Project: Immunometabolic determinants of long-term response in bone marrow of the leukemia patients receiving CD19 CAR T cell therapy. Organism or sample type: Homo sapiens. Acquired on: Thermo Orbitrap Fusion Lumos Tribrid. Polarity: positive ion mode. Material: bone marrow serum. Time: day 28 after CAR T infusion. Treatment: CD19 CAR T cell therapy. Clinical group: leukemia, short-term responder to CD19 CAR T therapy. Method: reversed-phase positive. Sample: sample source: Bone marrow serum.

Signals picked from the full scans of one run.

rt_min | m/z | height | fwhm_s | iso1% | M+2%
10.14 | 762.5387 | 1.0e6 | 9 | - | -
10.14 | 563.4027 | 7.5e5 | 5 | - | -
10.14 | 130.1590 | 7.0e5 | 38 | - | -
10.14 | 691.4125 | 6.8e5 | 3 | 121 | -
10.15 | 566.3213 | 4.1e6 | 3 | 41 | -
10.15 | 601.2581 | 3.5e6 | 3 | 36 | -
10.15 | 572.2999 | 1.7e6 | 3 | 110 | -
10.15 | 600.2596 | 1.4e6 | 4 | - | -
10.15 | 352.0953 | 1.1e6 | 5 | - | -
10.15 | 892.6559 | 9.4e5 | 7 | 55 | -
10.15 | 292.1275 | 8.2e5 | 4 | - | -
10.15 | 546.4881 | 7.9e5 | 2 | - | -
10.15 | 1087.6701 | 7.8e5 | 3 | - | -
10.15 | 526.3290 | 7.8e5 | 5 | - | -
10.15 | 676.5468 | 7.7e5 | 54 | - | -
10.15 | 455.3458 | 6.9e5 | 6 | - | -
10.15 | 299.6336 | 6.5e5 | 4 | - | -
10.15 | 560.7998 | 6.5e5 | 5 | 61 | -
10.15 | 316.1756 | 5.7e5 | 11 | - | -
10.16 | 645.4658 | 2.2e6 | 8 | 75 | -
10.16 | 101.5086 | 2.2e6 | 3 | - | -
10.16 | 117.9595 | 1.9e6 | 59 | - | -
10.16 | 729.5904 | 8.3e5 | 42 | - | -
10.16 | 541.8926 | 5.9e5 | 6 | 69 | -
10.17 | 113.0167 | 2.2e6 | 4 | - | -
10.17 | 550.9073 | 1.3e6 | 8 | - | -
10.18 | 623.9543 | 1.4e6 | 8 | - | -
10.18 | 178.2904 | 1.4e6 | 3 | - | -
10.18 | 143.9590 | 1.4e6 | 34 | - | -
10.18 | 112.5194 | 1.3e6 | 3 | - | -
10.18 | 745.5566 | 6.5e5 | 44 | - | -
10.19 | 350.3265 | 4.9e6 | 5 | 19 | -
10.19 | 740.5255 | 1.3e6 | 11 | 89 | -
10.19 | 101.0113 | 1.3e6 | 6 | - | -
10.19 | 328.2540 | 1.0e6 | 5 | - | -
10.19 | 261.2425 | 1.0e6 | 5 | - | -
10.19 | 528.8941 | 8.8e5 | 7 | - | -
10.19 | 371.2769 | 8.0e5 | 5 | - | -
10.19 | 333.9142 | 7.3e5 | 18 | - | -
10.20 | 349.2948 | 1.8e6 | 6 | - | -
